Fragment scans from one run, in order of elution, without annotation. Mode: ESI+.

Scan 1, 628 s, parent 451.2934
BEGIN PEAKS
451.2918, 100;
448.3115, 11;
449.3071, 10;
299.1375, 8;
423.7182, 8;
407.2994, 7;
157.9982, 7;
283.2172, 7;
134.9868, 7;
155.0438, 7
END PEAKS

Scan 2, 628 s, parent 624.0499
BEGIN PEAKS
622.0470, 100;
540.0209, 12;
478.0013, 5;
558.0317, 4;
476.0047, 3;
393.9824, 3;
624.0511, 3;
415.9832, 2;
413.9886, 2
END PEAKS

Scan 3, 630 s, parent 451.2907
BEGIN PEAKS
451.2925, 100;
114.0943, 15;
195.0386, 12;
83.9105, 11;
310.1373, 11;
228.9790, 10;
179.0144, 10;
253.1841, 10;
385.7118, 9;
322.1929, 9
END PEAKS

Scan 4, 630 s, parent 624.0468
BEGIN PEAKS
622.0439, 100;
540.0183, 15;
478.0006, 6;
558.0301, 5;
393.9792, 5;
476.0037, 4;
413.9851, 3;
331.9616, 3;
455.9972, 3;
624.0474, 3
END PEAKS

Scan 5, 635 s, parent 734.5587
BEGIN PEAKS
184.0706, 100;
185.0751, 28;
649.3187, 20;
417.4215, 9;
314.1290, 9;
526.8059, 9;
345.7597, 8;
188.9857, 8;
596.4095, 8;
132.0824, 8
END PEAKS

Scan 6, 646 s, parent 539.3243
BEGIN PEAKS
539.3242, 100;
268.9349, 16;
483.2646, 14;
102.0656, 14;
184.0708, 14;
175.0114, 12;
330.9857, 12;
330.1726, 12;
114.0920, 11;
296.1146, 11
END PEAKS

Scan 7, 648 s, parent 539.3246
BEGIN PEAKS
539.3197, 100;
184.0697, 16;
536.6122, 12;
301.1605, 11;
446.9484, 11;
109.1196, 11;
303.9681, 11;
479.3436, 11;
390.2596, 10;
361.0392, 10
END PEAKS

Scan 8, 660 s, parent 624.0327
BEGIN PEAKS
622.0284, 100;
540.0046, 12;
558.0150, 5;
477.9870, 5;
393.9695, 4;
455.9861, 4;
475.9918, 3;
624.0336, 3;
413.9756, 3;
541.0076, 2
END PEAKS

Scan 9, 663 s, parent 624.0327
BEGIN PEAKS
622.0287, 100;
540.0062, 13;
477.9890, 5;
558.0165, 4;
475.9929, 3;
415.9705, 3;
624.0305, 3;
393.9695, 3;
455.9847, 3;
413.9756, 2
END PEAKS

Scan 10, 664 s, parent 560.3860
BEGIN PEAKS
403.2021, 100;
347.1388, 55;
459.2663, 49;
404.2066, 42;
460.2679, 21;
515.3264, 21;
291.0764, 15;
516.3325, 13;
441.2537, 7;
197.0379, 7
END PEAKS

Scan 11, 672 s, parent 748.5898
BEGIN PEAKS
184.0753, 100;
605.5522, 18;
186.0762, 13;
607.5630, 10;
350.1433, 9;
606.5667, 9;
160.9246, 8;
746.6272, 8;
158.9637, 8;
271.0453, 8
END PEAKS

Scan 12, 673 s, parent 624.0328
BEGIN PEAKS
622.0283, 100;
540.0055, 16;
477.9887, 7;
558.0143, 6;
393.9691, 4;
455.9866, 4;
475.9937, 4;
415.9700, 4;
624.0318, 3;
413.9756, 3
END PEAKS

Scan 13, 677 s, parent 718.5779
BEGIN PEAKS
184.0730, 100;
538.5160, 51;
520.5137, 23;
539.5220, 23;
556.5298, 22;
284.2942, 19;
266.2805, 12;
185.0770, 10;
272.2569, 8;
264.2647, 7
END PEAKS

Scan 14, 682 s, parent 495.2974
BEGIN PEAKS
495.2981, 100;
184.0766, 10;
369.2209, 6;
407.1794, 5;
214.0939, 5;
434.3642, 5;
127.1128, 5;
125.0327, 5;
363.2448, 5;
492.3212, 5
END PEAKS

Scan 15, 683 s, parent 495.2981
BEGIN PEAKS
495.2986, 100;
184.0776, 10;
252.0250, 6;
308.1483, 6;
185.0819, 6;
240.2748, 6;
306.1418, 5;
104.1161, 5;
291.9633, 5;
371.6696, 5
END PEAKS

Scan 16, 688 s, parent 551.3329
BEGIN PEAKS
551.3334, 100;
301.2190, 15;
404.7614, 10;
296.1731, 10;
519.3456, 9;
463.2800, 9;
242.1671, 8;
365.2372, 8;
548.5186, 8;
299.0742, 8
END PEAKS

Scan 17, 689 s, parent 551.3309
BEGIN PEAKS
551.3318, 100;
184.0740, 8;
301.2126, 6;
215.0398, 6;
235.8000, 6;
104.1092, 6;
513.9551, 6;
303.1199, 6;
266.8210, 5;
199.0962, 5
END PEAKS

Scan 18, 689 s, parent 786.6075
BEGIN PEAKS
184.0757, 100;
365.2493, 12;
786.6097, 12;
605.5593, 12;
217.1616, 6;
550.3291, 5;
309.1815, 5;
409.3088, 4;
366.2556, 4;
337.2537, 3
END PEAKS

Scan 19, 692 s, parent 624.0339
BEGIN PEAKS
622.0291, 100;
540.0048, 15;
558.0139, 6;
477.9880, 6;
455.9851, 5;
415.9720, 4;
475.9922, 3;
393.9700, 3;
413.9759, 3;
624.0341, 2
END PEAKS

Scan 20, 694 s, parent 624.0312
BEGIN PEAKS
622.0291, 100;
540.0048, 15;
558.0152, 6;
477.9901, 5;
393.9706, 4;
475.9927, 4;
413.9759, 3;
455.9866, 3;
624.0341, 3;
331.9532, 2
END PEAKS

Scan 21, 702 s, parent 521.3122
BEGIN PEAKS
521.3131, 100;
184.0726, 12;
408.4157, 9;
410.2012, 8;
417.3986, 8;
480.0666, 8;
519.5339, 8;
445.2650, 7;
252.9471, 7;
317.2164, 7
END PEAKS

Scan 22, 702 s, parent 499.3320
BEGIN PEAKS
387.2055, 100;
443.2692, 83;
444.2788, 38;
499.3339, 33;
184.0762, 25;
331.1462, 24;
332.1533, 20;
389.2025, 17;
445.2727, 17;
388.2081, 17
END PEAKS

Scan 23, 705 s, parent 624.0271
BEGIN PEAKS
622.0232, 100;
540.0008, 16;
477.9846, 7;
475.9882, 5;
558.0105, 5;
393.9658, 5;
624.0297, 4;
413.9707, 4;
455.9801, 3;
331.9510, 3
END PEAKS

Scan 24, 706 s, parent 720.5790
BEGIN PEAKS
184.0714, 100;
185.0733, 28;
720.5730, 14;
184.8874, 11;
718.5669, 11;
183.8437, 10;
76.9203, 10;
124.0843, 9;
165.1676, 8;
530.2767, 8
END PEAKS

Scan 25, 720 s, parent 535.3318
BEGIN PEAKS
535.3314, 100;
109.1058, 7;
277.9797, 7;
468.9202, 7;
248.8994, 7;
123.1183, 7;
124.9068, 7;
286.9766, 7;
510.7352, 7;
199.0671, 7
END PEAKS

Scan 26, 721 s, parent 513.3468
BEGIN PEAKS
457.2830, 100;
401.2222, 44;
345.1574, 37;
458.2858, 31;
513.3476, 28;
402.2274, 14;
289.0961, 13;
346.1609, 12;
459.2912, 8;
193.1231, 7
END PEAKS

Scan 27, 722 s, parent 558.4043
BEGIN PEAKS
457.2843, 100;
513.3486, 57;
401.2259, 40;
458.2860, 27;
459.2935, 16;
515.3567, 14;
514.3544, 13;
402.2242, 12;
293.1376, 9;
555.3762, 9
END PEAKS

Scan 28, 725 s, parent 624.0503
BEGIN PEAKS
622.0448, 100;
540.0201, 16;
478.0009, 5;
558.0309, 5;
476.0060, 4;
393.9801, 3;
455.9985, 3;
415.9822, 3;
624.0510, 3;
331.9619, 3
END PEAKS

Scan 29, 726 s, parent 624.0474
BEGIN PEAKS
622.0432, 100;
540.0173, 14;
558.0292, 5;
477.9986, 5;
476.0028, 5;
393.9775, 3;
455.9971, 3;
331.9601, 3;
413.9844, 3;
415.9806, 2
END PEAKS

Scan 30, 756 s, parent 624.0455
BEGIN PEAKS
622.0428, 100;
540.0170, 13;
477.9982, 7;
558.0284, 5;
393.9792, 4;
476.0012, 3;
413.9853, 3;
455.9997, 3;
624.0469, 2
END PEAKS

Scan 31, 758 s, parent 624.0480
BEGIN PEAKS
622.0430, 100;
540.0178, 13;
477.9990, 6;
558.0279, 5;
393.9788, 4;
476.0043, 4;
455.9952, 3;
624.0487, 3;
413.9872, 3;
415.9808, 2
END PEAKS

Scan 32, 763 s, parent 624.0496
BEGIN PEAKS
622.0461, 100;
540.0204, 14;
478.0023, 6;
393.9803, 5;
558.0308, 4;
476.0057, 4;
415.9811, 3;
455.9982, 3;
624.0485, 3;
413.9893, 3
END PEAKS

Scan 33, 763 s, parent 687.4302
BEGIN PEAKS
687.4316, 100;
190.9030, 18;
227.2086, 14;
145.1096, 13;
184.0788, 13;
629.5695, 12;
137.0709, 11;
477.4008, 11;
685.5809, 11;
177.1170, 11
END PEAKS

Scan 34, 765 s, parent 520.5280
BEGIN PEAKS
264.2776, 100;
282.2901, 34;
252.2719, 15;
184.0765, 11;
283.2973, 9;
353.2664, 9;
270.1736, 8;
182.2015, 8;
321.0251, 8;
224.0404, 7
END PEAKS

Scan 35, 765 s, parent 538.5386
BEGIN PEAKS
264.2789, 100;
265.2821, 17;
282.2903, 14;
252.2777, 13;
283.2927, 4;
520.5272, 3;
253.2813, 3
END PEAKS

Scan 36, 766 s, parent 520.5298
BEGIN PEAKS
264.2794, 100;
282.2897, 25;
265.2827, 21;
252.2795, 18;
502.5195, 5;
253.2805, 4;
266.2858, 4;
283.2900, 4;
256.2732, 3;
66.9135, 3
END PEAKS

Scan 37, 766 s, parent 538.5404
BEGIN PEAKS
264.2797, 100;
265.2820, 19;
282.2904, 15;
252.2783, 10;
520.5278, 3;
283.2929, 3;
253.2814, 2
END PEAKS

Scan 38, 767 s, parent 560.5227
BEGIN PEAKS
560.5235, 100;
140.0772, 9;
163.1004, 9;
114.0918, 9;
226.9631, 9;
102.0758, 9;
101.0781, 8;
172.0780, 8;
134.0364, 8;
216.9422, 8
END PEAKS

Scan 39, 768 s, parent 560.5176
BEGIN PEAKS
560.5188, 100;
363.3064, 6;
467.4020, 5;
353.6754, 5;
495.3018, 5;
491.3063, 5;
244.8523, 4;
287.2540, 4;
519.2390, 4;
415.2227, 4
END PEAKS

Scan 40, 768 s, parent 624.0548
BEGIN PEAKS
622.0496, 100;
540.0230, 17;
558.0354, 6;
456.0020, 5;
478.0045, 5;
393.9814, 4;
476.0087, 4;
413.9893, 4;
624.0535, 3;
415.9839, 2
END PEAKS

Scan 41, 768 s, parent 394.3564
BEGIN PEAKS
394.3588, 100;
134.1049, 24;
323.2691, 15;
135.1030, 12;
349.2466, 11;
283.1785, 10;
236.0739, 9;
163.0738, 9;
357.1756, 9;
158.9950, 8
END PEAKS

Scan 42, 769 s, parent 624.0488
BEGIN PEAKS
622.0445, 100;
540.0185, 15;
478.0014, 6;
393.9791, 5;
558.0299, 5;
476.0037, 5;
455.9977, 4;
624.0461, 3;
331.9608, 3;
413.9868, 2
END PEAKS

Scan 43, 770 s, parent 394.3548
BEGIN PEAKS
394.3553, 100;
134.0980, 19;
297.1286, 13;
323.2716, 12;
135.1072, 11;
277.1109, 10;
148.9973, 10;
197.1487, 10;
273.1478, 10;
149.0288, 10
END PEAKS

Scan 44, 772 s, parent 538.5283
BEGIN PEAKS
264.2739, 100;
536.3366, 15;
265.2770, 15;
252.2736, 13;
282.2840, 13;
520.5184, 9;
522.5209, 7;
307.1575, 7;
535.3302, 6;
193.2018, 6
END PEAKS

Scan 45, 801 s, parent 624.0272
BEGIN PEAKS
622.0224, 100;
540.0005, 14;
393.9662, 6;
455.9824, 5;
477.9815, 5;
558.0082, 5;
331.9495, 3;
624.0248, 3;
351.9556, 3;
475.9893, 2
END PEAKS

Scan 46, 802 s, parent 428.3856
BEGIN PEAKS
428.3884, 100;
158.9651, 14;
425.3909, 9;
190.9038, 8;
327.2181, 8;
162.9942, 8;
233.0744, 7;
313.1748, 7;
193.0094, 7;
252.8768, 7
END PEAKS

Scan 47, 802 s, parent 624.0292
BEGIN PEAKS
622.0263, 100;
540.0026, 17;
477.9881, 6;
393.9682, 5;
558.0131, 5;
624.0310, 4;
415.9722, 4;
455.9869, 4;
351.9555, 3;
475.9890, 3
END PEAKS

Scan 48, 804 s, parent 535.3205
BEGIN PEAKS
535.3249, 100;
158.9645, 18;
361.1877, 16;
469.8142, 15;
203.0234, 15;
309.8121, 14;
290.8068, 13;
363.7914, 13;
163.0079, 13;
181.0054, 13
END PEAKS

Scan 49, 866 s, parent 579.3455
BEGIN PEAKS
579.3430, 100;
373.2361, 16;
420.3028, 13;
327.2205, 13;
151.0140, 13;
505.3237, 12;
411.0386, 11;
158.0185, 10;
308.9928, 10;
328.2283, 10
END PEAKS

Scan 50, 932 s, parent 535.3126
BEGIN PEAKS
535.3163, 100;
532.3744, 29;
293.1620, 17;
269.1402, 16;
156.9859, 15;
262.9155, 15;
158.9746, 15;
189.0863, 14;
286.9803, 14;
319.2184, 14
END PEAKS

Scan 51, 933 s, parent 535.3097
BEGIN PEAKS
535.3090, 100;
203.1129, 20;
355.2420, 16;
385.2704, 15;
251.0558, 15;
446.3406, 15;
261.0684, 15;
291.8019, 14;
325.2066, 14;
401.2300, 14
END PEAKS

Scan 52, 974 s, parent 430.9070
BEGIN PEAKS
158.9615, 100;
226.9492, 44;
268.0564, 16;
159.9655, 8;
191.9345, 6;
294.9279, 5;
184.8835, 4;
90.9773, 4;
227.0291, 4;
228.9733, 4
END PEAKS

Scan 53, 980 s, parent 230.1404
BEGIN PEAKS
230.1370, 100;
148.0864, 74;
107.0624, 38;
124.0891, 32;
172.0873, 28;
149.0764, 26;
189.1150, 22;
132.0729, 14;
173.1104, 13;
213.1110, 12
END PEAKS

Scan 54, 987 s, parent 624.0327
BEGIN PEAKS
622.0294, 100;
540.0051, 12;
477.9895, 5;
558.0154, 4;
393.9710, 4;
455.9865, 4;
475.9913, 4;
413.9755, 2;
415.9711, 2
END PEAKS

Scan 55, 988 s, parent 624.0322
BEGIN PEAKS
622.0291, 100;
540.0054, 13;
477.9875, 6;
558.0149, 4;
475.9919, 3;
393.9697, 3;
455.9876, 3;
624.0323, 2;
415.9706, 2
END PEAKS

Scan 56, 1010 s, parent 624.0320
BEGIN PEAKS
622.0283, 100;
540.0040, 11;
477.9876, 4;
558.0148, 4;
393.9689, 3;
475.9915, 3;
455.9850, 2;
624.0295, 2
END PEAKS

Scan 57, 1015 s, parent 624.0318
BEGIN PEAKS
622.0288, 100;
540.0040, 12;
477.9870, 5;
558.0138, 5;
393.9699, 3;
475.9919, 3;
455.9848, 3;
624.0309, 2;
413.9750, 2
END PEAKS

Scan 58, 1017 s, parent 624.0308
BEGIN PEAKS
622.0287, 100;
540.0048, 12;
477.9870, 5;
558.0143, 4;
393.9686, 4;
475.9917, 3;
624.0312, 2;
455.9844, 2;
415.9707, 2;
413.9746, 2
END PEAKS

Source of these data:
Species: Homo sapiens
Acquired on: maXis
Study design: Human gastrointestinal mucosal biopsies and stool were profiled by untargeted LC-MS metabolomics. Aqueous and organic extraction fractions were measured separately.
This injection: material: gastrointestinal mucosal biopsy or stool; method: organic extract, maXis
Dataset: Human dataset
Keywords: Human, Gastrointestinal tract
